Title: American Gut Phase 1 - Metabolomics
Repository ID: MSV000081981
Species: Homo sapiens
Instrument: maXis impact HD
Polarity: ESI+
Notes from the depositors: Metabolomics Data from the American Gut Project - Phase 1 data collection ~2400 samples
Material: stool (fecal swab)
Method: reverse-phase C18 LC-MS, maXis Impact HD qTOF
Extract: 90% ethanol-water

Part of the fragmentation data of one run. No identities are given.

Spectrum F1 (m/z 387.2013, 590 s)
133.089 11
155.126 6
223.146 7
232.055 5
233.226 7
283.158 9
341.195 14
385.258 44
385.293 31
387.196 100

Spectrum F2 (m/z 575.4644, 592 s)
161.126 4
178.084 4
259.904 4
263.231 4
303.226 4
313.174 4
377.337 4
573.359 22
573.434 4
575.470 100

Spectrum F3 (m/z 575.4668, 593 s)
81.030 4
87.042 4
183.186 3
204.174 4
211.167 4
292.228 4
438.207 5
572.047 9
573.366 39
575.464 100

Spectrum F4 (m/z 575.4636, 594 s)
81.030 5
108.090 6
137.062 5
173.132 8
295.218 6
437.196 5
477.229 5
573.361 13
573.438 6
575.466 100

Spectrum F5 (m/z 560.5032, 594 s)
81.069 18
109.105 16
126.070 15
263.236 16
264.267 24
279.232 39
282.268 13
515.323 45
557.442 16
560.507 100

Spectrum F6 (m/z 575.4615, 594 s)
147.115 9
177.117 10
206.758 6
227.212 6
280.231 6
573.066 7
573.389 17
573.480 7
573.861 6
575.469 100

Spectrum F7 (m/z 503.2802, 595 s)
80.948 4
191.098 3
216.104 5
264.269 12
341.166 4
458.185 5
458.363 5
500.330 3
501.228 4
503.285 100

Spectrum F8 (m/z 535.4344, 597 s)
264.268 100
265.276 10
282.280 33
436.238 5
476.319 5
520.509 31
532.316 11
532.384 10
533.335 7
535.429 23

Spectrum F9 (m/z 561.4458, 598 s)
145.102 14
264.267 38
281.294 7
310.304 12
515.331 11
546.522 9
559.309 11
559.378 100
559.515 13
559.866 22

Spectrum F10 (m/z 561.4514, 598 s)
123.101 9
264.268 31
289.968 10
339.305 16
515.314 25
516.352 11
546.566 9
559.381 100
559.528 29
561.449 42

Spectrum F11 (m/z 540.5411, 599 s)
256.262 11
257.200 14
264.266 100
265.272 14
282.278 46
520.507 49
521.446 11
522.524 14
538.266 12
538.540 12

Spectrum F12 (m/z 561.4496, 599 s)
87.042 8
124.091 9
264.266 39
310.318 8
515.317 10
546.528 20
559.382 100
559.515 35
559.873 11
561.456 26

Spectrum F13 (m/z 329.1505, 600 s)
207.127 26
233.921 33
237.135 44
238.171 46
259.202 39
271.148 36
283.147 39
327.070 70
327.382 100

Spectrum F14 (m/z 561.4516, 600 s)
264.270 21
265.265 11
282.288 7
515.328 23
546.528 21
559.336 21
559.380 100
559.524 46
559.864 13
561.445 25

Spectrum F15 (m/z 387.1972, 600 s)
190.073 4
228.955 5
255.231 5
339.338 4
341.195 21
365.009 9
371.223 5
385.154 8
385.255 51
387.199 100

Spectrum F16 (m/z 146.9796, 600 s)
116.052 8
121.959 10
123.963 100
133.958 52
146.982 6

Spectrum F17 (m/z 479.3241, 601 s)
89.058 4
98.984 23
116.990 4
175.026 4
268.167 4
311.145 6
436.370 4
476.303 6
477.388 6
479.323 100

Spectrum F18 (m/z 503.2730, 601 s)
190.080 5
360.716 4
434.998 5
457.276 17
458.272 9
487.743 4
500.411 6
501.346 10
501.390 10
503.280 100

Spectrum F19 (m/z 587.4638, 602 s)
97.107 12
157.131 15
176.131 12
185.111 13
393.968 15
445.323 12
584.477 22
585.053 14
585.425 15
587.468 100

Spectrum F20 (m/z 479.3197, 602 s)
98.983 12
124.937 12
145.091 6
236.027 6
254.251 5
311.152 6
443.152 8
463.491 5
475.463 5
479.322 100

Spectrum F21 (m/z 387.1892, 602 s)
80.949 21
109.063 25
220.950 20
223.071 25
273.027 17
281.861 27
283.154 17
341.192 32
369.219 34
385.282 100

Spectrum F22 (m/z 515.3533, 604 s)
102.093 4
264.164 6
283.258 14
453.173 7
494.835 5
502.602 8
512.462 36
513.348 7
513.412 21
515.352 100

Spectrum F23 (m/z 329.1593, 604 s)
82.941 6
90.980 6
158.967 5
225.107 6
231.951 6
326.248 5
327.148 7
327.221 7
327.366 6
329.157 100

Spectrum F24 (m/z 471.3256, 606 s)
83.086 10
86.097 6
89.060 7
125.133 12
132.107 9
346.921 6
349.217 10
468.400 12
468.502 11
471.327 100

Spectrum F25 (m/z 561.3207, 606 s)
137.056 10
149.096 6
268.289 5
311.130 6
457.262 6
515.319 14
558.445 5
559.377 96
559.523 23
561.324 100

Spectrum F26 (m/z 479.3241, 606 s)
87.038 9
98.982 11
124.940 5
127.086 5
293.250 5
311.135 4
341.183 4
435.362 6
466.386 4
479.322 100

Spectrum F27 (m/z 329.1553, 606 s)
251.193 5
283.141 13
327.213 4
327.256 15
327.390 24
329.158 100

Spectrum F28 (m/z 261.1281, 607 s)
97.914 5
167.076 12
215.063 10
218.117 6
245.150 6
259.276 6
261.129 100

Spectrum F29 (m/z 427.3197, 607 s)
140.975 41
165.092 100
191.175 29
198.021 32
207.093 41
408.399 44
409.321 27
425.276 40

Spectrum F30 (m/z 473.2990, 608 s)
113.055 7
218.185 6
251.810 6
363.170 8
410.249 6
431.147 8
470.387 10
470.430 6
471.280 10
471.328 100

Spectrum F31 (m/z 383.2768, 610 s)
124.086 8
129.048 7
135.120 9
251.231 10
283.043 7
338.332 10
343.694 11
365.202 7
381.257 22
383.281 100

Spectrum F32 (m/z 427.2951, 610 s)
90.981 5
165.091 8
171.139 6
180.085 3
184.167 3
228.105 2
425.204 3
425.284 3
427.299 100

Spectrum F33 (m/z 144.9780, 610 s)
87.094 4
103.960 3
121.966 100
122.971 5
123.961 3
131.961 18
133.995 2

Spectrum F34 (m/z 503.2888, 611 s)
168.076 29
235.243 24
255.157 26
399.233 37
400.958 26
457.262 25
485.990 29
500.489 25
501.323 41
501.362 100

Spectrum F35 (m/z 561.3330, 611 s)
173.133 6
269.253 10
506.560 6
515.314 13
516.331 8
559.135 10
559.382 85
559.527 14
559.572 7
561.326 100

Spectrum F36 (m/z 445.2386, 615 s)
150.088 5
226.113 5
313.091 6
341.191 9
358.189 4
399.231 16
410.652 5
443.293 15
443.332 21
445.243 100

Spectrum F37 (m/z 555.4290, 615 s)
85.028 33
89.063 35
124.050 40
124.083 35
273.181 80
327.219 100
535.451 39
552.333 49
553.307 42
553.847 55

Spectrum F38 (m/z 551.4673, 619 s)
89.057 6
119.083 7
167.149 7
432.280 6
440.294 5
486.952 8
513.004 7
534.521 6
547.279 5
551.461 100

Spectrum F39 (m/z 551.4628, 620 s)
85.103 7
90.977 10
115.077 7
133.101 7
240.175 7
254.283 9
433.234 7
462.980 8
507.343 7
551.463 100

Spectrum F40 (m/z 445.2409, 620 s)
296.203 3
341.201 4
385.154 4
399.237 13
400.235 4
443.255 10
443.295 22
443.341 17
443.398 4
445.244 100

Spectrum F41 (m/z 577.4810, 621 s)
225.038 5
245.241 5
264.227 4
371.232 5
500.286 4
504.275 5
574.379 10
575.372 8
575.462 7
577.481 100

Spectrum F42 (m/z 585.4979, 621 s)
163.149 13
305.239 18
536.374 14
538.121 12
558.030 20
559.351 13
582.373 56
582.804 13
582.870 100
583.367 24

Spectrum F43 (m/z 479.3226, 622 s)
98.981 10
124.936 16
189.052 6
264.961 5
311.133 8
312.983 5
361.156 3
476.284 4
479.325 100

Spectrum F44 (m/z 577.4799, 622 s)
126.062 3
177.115 5
242.280 3
515.298 4
574.366 6
574.411 6
574.875 3
575.304 4
575.391 12
577.479 100

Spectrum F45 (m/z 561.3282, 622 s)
135.115 6
151.147 5
263.239 8
282.275 4
457.271 4
515.315 9
544.499 5
559.380 79
559.519 67
561.325 100

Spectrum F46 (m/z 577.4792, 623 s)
141.091 4
200.122 5
374.424 3
523.483 4
534.789 4
574.363 9
575.048 4
575.295 4
575.368 14
577.477 100

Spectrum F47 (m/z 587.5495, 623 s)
159.016 11
306.276 12
308.292 15
309.293 12
324.284 14
432.205 12
465.263 11
584.505 12
585.277 12
585.483 100

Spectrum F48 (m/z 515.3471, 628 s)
179.105 4
191.146 4
256.253 5
310.275 5
444.259 4
512.399 4
512.471 7
513.337 5
513.384 5
515.353 100

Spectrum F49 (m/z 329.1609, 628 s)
87.046 19
90.974 21
158.966 53
175.150 17
207.121 20
225.110 30
227.024 21
283.156 100
327.244 37

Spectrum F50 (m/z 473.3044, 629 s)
203.125 5
281.321 8
291.868 5
298.293 5
350.224 5
428.269 7
470.330 14
470.424 5
471.328 100
473.306 15
